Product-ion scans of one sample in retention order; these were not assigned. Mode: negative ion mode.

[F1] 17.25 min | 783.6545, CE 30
m/z 97.0660, I 0.05
m/z 100.9335, I 1.00
m/z 101.0246, I 0.03
m/z 101.9336, I 0.26
m/z 102.9320, I 0.03
m/z 158.9754, I 0.66
m/z 159.0664, I 0.06
m/z 159.9760, I 0.21

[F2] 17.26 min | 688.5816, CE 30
m/z 79.8454, I 1.00
m/z 187.4223, I 0.97
m/z 207.1702, I 0.97
m/z 366.6106, I 0.96
m/z 409.8738, I 1.00

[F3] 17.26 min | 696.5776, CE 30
m/z 75.5372, I 0.90
m/z 86.7689, I 1.00
m/z 97.8599, I 0.93
m/z 152.2082, I 0.96
m/z 163.0636, I 0.85

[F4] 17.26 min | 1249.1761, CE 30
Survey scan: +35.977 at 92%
m/z 432.8301, I 0.43
m/z 433.5243, I 0.39
m/z 437.4601, I 0.47
m/z 623.5795, I 1.00
m/z 624.5906, I 0.79

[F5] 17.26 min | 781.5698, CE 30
m/z 97.0661, I 0.02
m/z 98.9390, I 0.08
m/z 100.9335, I 1.00
m/z 101.0246, I 0.02
m/z 113.0610, I 0.02
m/z 156.9819, I 0.04
m/z 157.0511, I 0.06
m/z 158.9754, I 0.71
m/z 159.0665, I 0.04
m/z 781.5807, I 0.05

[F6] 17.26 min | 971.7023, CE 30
m/z 141.0169, I 1.00
m/z 168.0433, I 0.21
m/z 815.6633, I 0.54
m/z 845.8801, I 0.13

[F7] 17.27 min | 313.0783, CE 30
m/z 59.0137, I 0.37
m/z 87.0084, I 0.08
m/z 91.0219, I 1.00
m/z 170.0317, I 0.07

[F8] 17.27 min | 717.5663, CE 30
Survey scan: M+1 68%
m/z 269.2481, I 1.00
m/z 269.2812, I 0.10
m/z 297.1568, I 0.08
m/z 657.6257, I 0.13

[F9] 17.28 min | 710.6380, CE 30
m/z 79.0756, I 0.10
m/z 80.0075, I 0.09
m/z 88.0042, I 0.38
m/z 88.9879, I 0.10
m/z 89.0243, I 1.00
m/z 289.7114, I 0.10
m/z 338.1705, I 0.12
m/z 496.0408, I 0.11
m/z 647.5327, I 0.10

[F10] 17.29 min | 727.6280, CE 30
m/z 103.0402, I 0.06
m/z 163.0608, I 0.19
m/z 181.1618, I 0.02
m/z 255.2328, I 1.00
m/z 256.2369, I 0.07
m/z 281.2489, I 0.16
m/z 283.2242, I 0.04
m/z 283.2643, I 0.96
m/z 284.2679, I 0.06
m/z 464.3142, I 0.03
m/z 623.5850, I 0.02
m/z 685.6185, I 0.05
m/z 727.6194, I 0.04

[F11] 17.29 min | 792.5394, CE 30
m/z 89.8640, I 0.71
m/z 125.0606, I 1.00
m/z 169.0511, I 0.96
m/z 369.9546, I 0.64
m/z 732.5142, I 0.95

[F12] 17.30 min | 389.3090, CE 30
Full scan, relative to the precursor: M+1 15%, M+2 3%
m/z 59.0138, I 1.00
m/z 87.0091, I 0.05
m/z 217.0486, I 0.03
m/z 369.2856, I 0.05

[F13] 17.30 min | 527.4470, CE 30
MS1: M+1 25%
m/z 59.0138, I 0.05
m/z 172.8478, I 0.03
m/z 198.7619, I 0.03
m/z 445.4424, I 0.03
m/z 527.4478, I 1.00

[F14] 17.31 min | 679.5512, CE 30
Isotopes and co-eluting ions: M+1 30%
m/z 100.9459, I 0.77
m/z 105.7705, I 0.77
m/z 153.3093, I 1.00
m/z 197.6452, I 0.73
m/z 443.2554, I 0.83
m/z 561.6419, I 0.79

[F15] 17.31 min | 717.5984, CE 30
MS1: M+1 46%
m/z 162.7964, I 0.15
m/z 269.2491, I 0.94
m/z 522.2351, I 0.18
m/z 586.1374, I 0.18
m/z 656.6168, I 0.30
m/z 657.6174, I 1.00
m/z 689.6483, I 0.18

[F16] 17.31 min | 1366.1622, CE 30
m/z 292.2249, I 0.85
m/z 295.2645, I 1.00
m/z 744.7669, I 0.93
m/z 1213.3805, I 0.89

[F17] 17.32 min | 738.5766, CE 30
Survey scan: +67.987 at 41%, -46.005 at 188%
m/z 83.0248, I 1.00
m/z 101.4578, I 0.48
m/z 111.5635, I 0.49
m/z 193.5047, I 0.50
m/z 301.2183, I 0.65

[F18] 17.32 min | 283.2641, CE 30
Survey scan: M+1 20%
m/z 201.0249, I 0.01
m/z 283.2642, I 1.00

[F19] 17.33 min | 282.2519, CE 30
m/z 111.8625, I 0.07
m/z 129.1537, I 0.07
m/z 175.1226, I 0.06
m/z 201.0265, I 0.06
m/z 282.2522, I 1.00

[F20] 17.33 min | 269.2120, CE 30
m/z 130.8809, I 0.12
m/z 269.2126, I 1.00

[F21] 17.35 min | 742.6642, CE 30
m/z 140.0117, I 0.02
m/z 281.2486, I 0.14
m/z 295.2643, I 1.00
m/z 296.2675, I 0.10
m/z 446.3055, I 0.04
m/z 464.3155, I 0.08

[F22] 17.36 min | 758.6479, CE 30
m/z 133.0126, I 0.08
m/z 281.2485, I 1.00
m/z 282.2531, I 0.10
m/z 295.2647, I 0.24
m/z 439.3325, I 0.09
m/z 496.7369, I 0.10
m/z 524.1440, I 0.10

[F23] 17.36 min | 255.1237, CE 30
m/z 87.0085, I 1.00

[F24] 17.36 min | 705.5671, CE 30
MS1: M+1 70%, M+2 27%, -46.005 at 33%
m/z 86.2316, I 1.00
m/z 114.7747, I 0.89
m/z 230.8066, I 1.00
m/z 500.2183, I 0.89

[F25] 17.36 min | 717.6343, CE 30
m/z 75.9471, I 0.18
m/z 169.9191, I 0.19
m/z 255.2341, I 0.38
m/z 260.2199, I 0.21
m/z 269.2495, I 1.00
m/z 573.8011, I 0.23
m/z 657.6158, I 0.84

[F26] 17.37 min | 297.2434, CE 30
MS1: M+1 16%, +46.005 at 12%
m/z 297.1751, I 0.05
m/z 297.2025, I 0.06
m/z 297.2430, I 1.00
m/z 297.2804, I 0.17

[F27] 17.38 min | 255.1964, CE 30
m/z 255.0891, I 0.01
m/z 255.1619, I 0.01
m/z 255.1976, I 0.09
m/z 255.2326, I 1.00
m/z 255.2591, I 0.02

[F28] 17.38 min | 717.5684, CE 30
m/z 85.0668, I 0.17
m/z 255.2344, I 0.47
m/z 260.2416, I 0.19
m/z 269.2481, I 1.00
m/z 389.2587, I 0.19

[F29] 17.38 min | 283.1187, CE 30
m/z 57.0347, I 1.00

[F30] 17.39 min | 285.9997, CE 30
m/z 58.0534, I 0.15
m/z 59.0138, I 1.00
m/z 185.9131, I 0.14
m/z 281.6966, I 0.16

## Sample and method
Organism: Caenorhabditis elegans
Instrument: Thermo Orbitrap ID-X Tribrid
Sample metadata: time: day 1 adult; material: whole worms (day 1 adults); medium: NGM plates with OP50, 51 mM NaCl; method: negative mode lipidomics, C18; genotype: osm-8(dr170) ptr-23(dr180) double mutant; sample source: C.Elegans tissue
Project: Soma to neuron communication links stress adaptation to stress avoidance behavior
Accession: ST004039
